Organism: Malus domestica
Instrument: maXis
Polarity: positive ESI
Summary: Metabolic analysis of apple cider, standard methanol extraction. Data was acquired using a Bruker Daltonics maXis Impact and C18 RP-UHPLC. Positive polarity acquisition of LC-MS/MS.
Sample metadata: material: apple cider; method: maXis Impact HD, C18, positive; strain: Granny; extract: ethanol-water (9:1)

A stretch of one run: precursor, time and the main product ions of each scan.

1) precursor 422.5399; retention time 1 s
131.0001 (100), 149.0123 (92), 167.0234 (44), 112.9920 (23), 413.9825 (18), 395.9658 (12)

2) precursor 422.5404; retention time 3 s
131.0022 (100), 149.0122 (86), 167.0228 (37), 98.9760 (19), 393.9763 (16), 331.9457 (13), 112.9923 (13), 349.9590 (12), 100.9912 (9), 265.9424 (9)

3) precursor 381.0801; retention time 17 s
202.0611 (100), 194.0712 (18), 381.0830 (18), 193.0551 (12), 133.0610 (11), 156.0356 (10), 171.0451 (9), 265.0758 (6), 223.0651 (5), 216.0568 (4), 205.0589 (4), 214.0341 (4), 195.0716 (4), 201.0582 (4), 129.0325 (4), 187.0540 (4), 221.0343 (4), 232.0459 (4), 185.0630 (4), 110.0709 (4), 184.0485 (4), 239.0434 (3)

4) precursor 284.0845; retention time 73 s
135.0311 (100), 121.0333 (45), 161.0483 (44), 209.0338 (44), 122.0414 (41), 113.0359 (39), 112.0281 (38), 161.0125 (35), 205.0401 (34), 179.0245 (32), 179.0592 (30), 126.0252 (30), 233.0345 (30), 182.0520 (28), 143.0383 (28), 196.0508 (27), 251.0441 (25), 191.0233 (22), 189.0439 (22), 207.0541 (22), 143.0012 (21), 223.0492 (16)

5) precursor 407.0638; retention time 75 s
205.0155 (100), 187.0055 (44), 177.0200 (42), 273.0780 (38), 159.0099 (31), 161.0257 (31), 249.0072 (26), 259.0629 (26), 255.0703 (26), 283.0630 (24), 245.0814 (20), 247.0294 (20), 203.0023 (19), 136.0762 (18), 219.0312 (16), 244.1191 (14), 285.0440 (14), 172.9909 (13), 143.0152 (13), 190.9997 (13), 221.0128 (13), 132.9582 (13)

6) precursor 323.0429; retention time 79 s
164.9845 (100), 148.9891 (26), 205.0168 (22), 206.9959 (18), 261.0438 (16), 134.9747 (14), 116.9637 (13), 177.0205 (11), 146.9738 (11), 150.9697 (10), 120.0813 (8), 132.9596 (8), 159.0097 (7), 187.0047 (6), 163.0047 (6), 176.9852 (6), 163.0417 (6), 263.0213 (5), 231.0304 (4), 165.9899 (4), 162.9729 (4), 233.0450 (4)

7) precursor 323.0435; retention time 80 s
164.9855 (100), 148.9895 (27), 261.0426 (21), 146.9745 (15), 205.0160 (15), 116.9630 (13), 177.0215 (12), 206.9940 (9), 134.9733 (9), 120.0802 (8), 231.0309 (7), 165.9891 (7), 187.0044 (6), 150.9670 (6), 162.9891 (6), 229.0164 (6), 213.1225 (5), 163.0394 (5), 203.0349 (5), 176.9831 (4), 166.0867 (4), 159.0089 (3)

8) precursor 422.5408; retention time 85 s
149.0121 (100), 131.0029 (60), 167.0235 (50), 165.0558 (40), 129.0647 (25), 136.0746 (21), 116.9857 (18), 166.0611 (16), 393.9668 (15), 119.0027 (14), 120.0808 (14), 98.9737 (13), 112.9915 (13), 137.0123 (12), 227.1377 (11)

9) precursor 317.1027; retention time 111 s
165.0552 (100), 123.0436 (36), 147.0448 (22), 188.0705 (17), 86.0954 (15), 277.1307 (10), 149.0589 (9), 146.0590 (9), 207.0669 (9), 161.0613 (8), 166.0577 (8), 259.1154 (8), 130.0624 (7), 141.0556 (7), 179.0723 (7), 163.0388 (6), 148.0498 (6), 143.0506 (5), 231.0795 (5), 151.0370 (5), 177.0551 (5), 159.0916 (5)

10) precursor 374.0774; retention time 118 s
163.0396 (100), 135.0446 (12), 145.0306 (11), 164.0438 (9), 273.0293 (3), 117.0333 (3), 165.0527 (2)

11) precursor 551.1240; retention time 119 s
163.0393 (100), 429.0729 (15), 411.0604 (13), 164.0431 (11), 135.0438 (6), 393.0515 (6), 273.0302 (6), 145.0296 (5), 430.0764 (4), 341.0499 (4), 405.0696 (3), 412.0633 (3), 249.0290 (3), 213.0075 (3), 374.0787 (3), 231.0201 (3), 387.0627 (3), 255.0207 (2), 447.0795 (2), 369.0488 (2)

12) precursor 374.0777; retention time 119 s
163.0396 (100), 135.0444 (13), 164.0439 (11), 145.0297 (9), 273.0288 (6), 215.0531 (4), 117.0347 (4), 255.0205 (3), 249.0318 (2), 165.0523 (2)

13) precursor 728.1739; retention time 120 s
377.0846 (100), 163.0395 (81), 374.0784 (11), 355.1024 (11), 378.0879 (11), 164.0427 (8), 585.1140 (8), 375.1269 (6), 429.0720 (4), 551.1254 (4), 411.0617 (3), 567.1020 (3)

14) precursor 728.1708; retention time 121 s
377.0848 (100), 163.0392 (84), 378.0875 (11), 374.0766 (11), 355.1031 (9), 164.0429 (7), 585.1133 (7), 375.1283 (6), 411.0619 (4), 429.0714 (3), 551.1268 (3), 356.1068 (3), 567.1011 (2)

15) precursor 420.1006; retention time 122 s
163.0396 (100), 273.0275 (13), 164.0420 (11), 135.0440 (11), 145.0284 (9), 411.0621 (9), 165.0535 (7), 255.0190 (6), 249.0277 (5), 203.0199 (4), 231.0169 (4), 237.0089 (4), 267.0388 (3), 341.0546 (3), 117.0339 (3), 393.0498 (3), 405.0741 (3), 369.0551 (2), 131.0020 (2), 185.0122 (2), 136.0487 (2), 143.0006 (2)

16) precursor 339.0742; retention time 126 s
163.0383 (100), 135.0441 (28), 273.0284 (26), 237.0304 (21), 219.0182 (20), 189.0074 (19), 145.0298 (18), 237.0092 (14), 249.0307 (14), 255.0184 (13), 203.0232 (12), 161.0117 (10), 201.0073 (10), 231.0195 (10), 149.0136 (9), 185.0113 (8), 89.0363 (8), 117.0355 (8), 215.0245 (8), 164.0434 (8), 143.0018 (7), 193.0159 (7)

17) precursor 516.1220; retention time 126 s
163.0392 (100), 411.0615 (17), 273.0284 (13), 429.0720 (13), 164.0431 (9), 145.0289 (8), 135.0441 (6), 393.0488 (5), 231.0165 (5), 255.0194 (4), 237.0255 (4), 249.0306 (4), 341.0552 (4), 160.1344 (4), 430.0757 (3), 127.0392 (3), 323.0416 (3), 375.0447 (3), 213.0069 (3), 187.0322 (3), 145.0489 (3), 379.0564 (3)

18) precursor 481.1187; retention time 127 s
163.0395 (100), 273.0287 (27), 341.0561 (22), 411.0640 (20), 429.0721 (17), 237.0270 (13), 219.0180 (13), 393.0713 (13), 164.0424 (11), 255.0183 (11), 399.0627 (10), 323.0472 (9), 371.0714 (8), 231.0166 (8), 213.0056 (8), 430.0771 (7), 97.0269 (7), 249.0314 (7), 127.0391 (7), 375.0585 (7), 145.0274 (7), 85.0263 (7)

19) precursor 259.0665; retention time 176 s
91.0534 (100), 131.0017 (56), 149.0117 (45), 167.0224 (21), 191.0248 (20), 186.9931 (17), 98.9737 (16), 112.9903 (14), 116.9852 (13), 229.0386 (13), 163.0267 (10), 168.9830 (10), 173.0147 (9), 110.0720 (8), 209.0339 (8), 144.9795 (7), 201.0070 (7), 172.0304 (7), 92.0554 (7), 100.9900 (7), 189.0071 (7), 219.0182 (6)

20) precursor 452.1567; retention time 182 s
165.0549 (100), 317.1041 (33), 318.1082 (30), 166.0580 (28), 136.0608 (28), 123.0437 (18), 319.1081 (10), 147.0439 (9), 207.0656 (6), 110.0742 (6), 137.0632 (6), 201.1222 (6), 158.0840 (5), 153.0547 (5), 195.0677 (4), 213.1250 (4), 116.0702 (4), 86.0958 (4), 208.0697 (4), 167.0591 (4), 236.1454 (3), 120.0796 (3)

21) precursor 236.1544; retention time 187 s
130.0651 (100), 131.0003 (12), 84.0144 (12), 93.0190 (12), 99.0203 (10), 130.0194 (10), 131.0678 (8), 148.0279 (8), 149.0142 (8), 100.9893 (8), 112.0047 (8), 170.0589 (8), 132.0775 (6), 119.0019 (6), 90.0140 (6), 174.0079 (6), 155.9964 (5), 128.0584 (5), 110.0496 (5), 177.0534 (5), 137.0147 (5), 145.0263 (5)

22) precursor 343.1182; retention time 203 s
191.0712 (100), 123.0436 (86), 147.0440 (41), 179.0703 (30), 193.0638 (20), 161.0604 (15), 165.0566 (15), 207.0651 (12), 221.0833 (12), 145.0503 (10), 202.1032 (8), 245.1585 (8), 192.0774 (8), 149.0147 (7), 124.0461 (7), 137.0616 (6), 250.0861 (6), 137.0956 (6), 203.1094 (6), 119.0492 (5), 163.0750 (5), 163.0410 (5)

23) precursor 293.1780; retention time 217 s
120.0806 (100), 194.1185 (26), 293.1753 (18), 202.1093 (13), 145.0492 (10), 123.1156 (9), 102.0908 (9), 121.0844 (6), 244.9801 (5), 216.1231 (4), 81.0687 (4), 245.1606 (4), 115.9450 (4)

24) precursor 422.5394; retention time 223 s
149.0136 (100), 131.0002 (100), 167.0232 (81), 136.0750 (45), 120.0823 (31), 288.0437 (19), 177.0560 (18), 112.9908 (17), 415.9779 (17), 98.9752 (17)

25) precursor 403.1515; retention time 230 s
191.0707 (100), 123.0446 (54), 165.0549 (48), 147.0455 (43), 343.1183 (42), 197.1271 (17), 179.0715 (14), 207.0651 (14), 196.1459 (13), 192.0752 (12), 149.0120 (10), 317.0991 (10), 200.1273 (9), 221.0797 (8), 160.1344 (7), 203.0744 (7), 167.0233 (7), 214.1572 (7), 166.0586 (6), 344.1223 (6), 86.0930 (6), 161.0593 (5)

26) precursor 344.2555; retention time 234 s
86.0957 (100), 157.1342 (79), 160.1327 (38), 202.1093 (15), 191.0721 (14), 147.0445 (12), 151.0779 (9), 158.1342 (9), 123.0437 (8), 143.0953 (6), 151.0611 (5), 201.0074 (5)

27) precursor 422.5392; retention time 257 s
149.0119 (100), 131.0007 (69), 167.0225 (48), 276.1118 (16), 98.9733 (12), 393.9674 (11), 413.9796 (10), 116.9836 (9), 351.9580 (8), 258.1030 (8), 133.0671 (8), 223.0524 (8), 119.0014 (7)

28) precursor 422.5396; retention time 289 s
131.0014 (100), 149.0118 (69), 167.0222 (53), 98.9758 (13), 393.9687 (12), 373.9648 (11), 112.9905 (10), 292.9273 (10), 119.0013 (10)

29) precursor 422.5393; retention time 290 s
131.0018 (100), 149.0122 (82), 167.0240 (57), 116.9866 (21), 223.0516 (20), 393.9674 (20), 112.9886 (14), 189.0072 (13)

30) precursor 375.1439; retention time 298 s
191.0711 (100), 123.0442 (59), 147.0434 (26), 343.1180 (26), 165.0551 (19), 149.0122 (17), 179.0714 (17), 207.0650 (16), 131.0011 (15), 192.0728 (12), 167.0238 (11), 221.0814 (8), 203.0713 (6), 341.1779 (6), 344.1199 (6), 137.0577 (6), 124.0470 (6), 325.1075 (5), 161.0596 (5), 193.0834 (4), 233.0791 (4), 343.0826 (4)

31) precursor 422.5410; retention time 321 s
131.0009 (100), 149.0127 (99), 167.0231 (49), 116.9832 (14), 413.9789 (14), 415.9672 (13), 202.1071 (12), 233.0043 (11)

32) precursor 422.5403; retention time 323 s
131.0012 (100), 149.0124 (99), 167.0239 (26), 393.9707 (22), 313.0924 (11)

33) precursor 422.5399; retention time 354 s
149.0122 (100), 131.0017 (73), 167.0213 (44), 134.9960 (17)

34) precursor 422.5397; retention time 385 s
131.0019 (100), 149.0125 (83), 167.0235 (40), 112.9911 (21), 393.9667 (14), 167.0048 (11), 223.0568 (11)

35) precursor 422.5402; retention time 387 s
149.0131 (100), 131.0006 (53), 167.0244 (47), 98.9740 (10)

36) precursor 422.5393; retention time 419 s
149.0124 (100), 131.0023 (81), 167.0181 (61), 265.0613 (19), 135.0020 (17)

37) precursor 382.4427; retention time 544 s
382.4435 (100), 203.0528 (9)

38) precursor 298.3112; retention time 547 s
298.3107 (100), 212.8800 (5)

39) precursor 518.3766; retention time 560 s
361.1945 (100), 417.2562 (53), 473.3246 (36), 305.1331 (21), 362.1996 (21), 474.3260 (12), 418.2592 (11), 203.0529 (4), 419.2656 (4)

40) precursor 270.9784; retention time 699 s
135.0027 (100), 132.9876 (19), 230.1371 (11), 115.9646 (9), 203.0539 (8), 116.9913 (6), 158.9617 (5)

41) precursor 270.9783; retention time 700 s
135.0029 (100), 132.9865 (18), 230.1414 (11), 203.0549 (8), 70.0648 (5)

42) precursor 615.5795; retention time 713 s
615.5814 (100), 135.0034 (15), 132.9886 (4), 179.0265 (4), 158.9674 (3)

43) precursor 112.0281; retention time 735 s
93.0209 (100), 72.9363 (95), 97.0100 (91), 101.9458 (73), 59.9303 (63), 99.9474 (61), 106.0130 (58), 98.0074 (56), 90.9482 (50), 56.9646 (46), 57.9364 (44), 82.9808 (44), 102.9543 (44), 61.9277 (37), 84.0148 (28), 94.9410 (27)

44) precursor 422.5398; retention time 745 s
149.0130 (100), 131.0017 (81), 167.0230 (74), 247.9105 (13), 393.9688 (13), 112.9889 (13), 331.9520 (12), 215.8996 (12), 268.9052 (12), 278.9285 (11), 224.9143 (11), 250.9105 (10), 292.9250 (10), 308.9402 (9), 98.9739 (9), 194.9908 (9), 173.8700 (9), 415.9745 (9), 301.9309 (9), 288.9419 (8), 247.9692 (8), 279.9292 (8)

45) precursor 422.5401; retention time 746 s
149.0120 (100), 131.0006 (90), 167.0231 (64), 112.9915 (14), 413.9752 (13), 393.9672 (13), 247.9107 (12), 119.0031 (11), 164.9854 (9), 377.0237 (9), 351.9787 (8), 250.9206 (7), 269.9389 (7), 299.9525 (7)
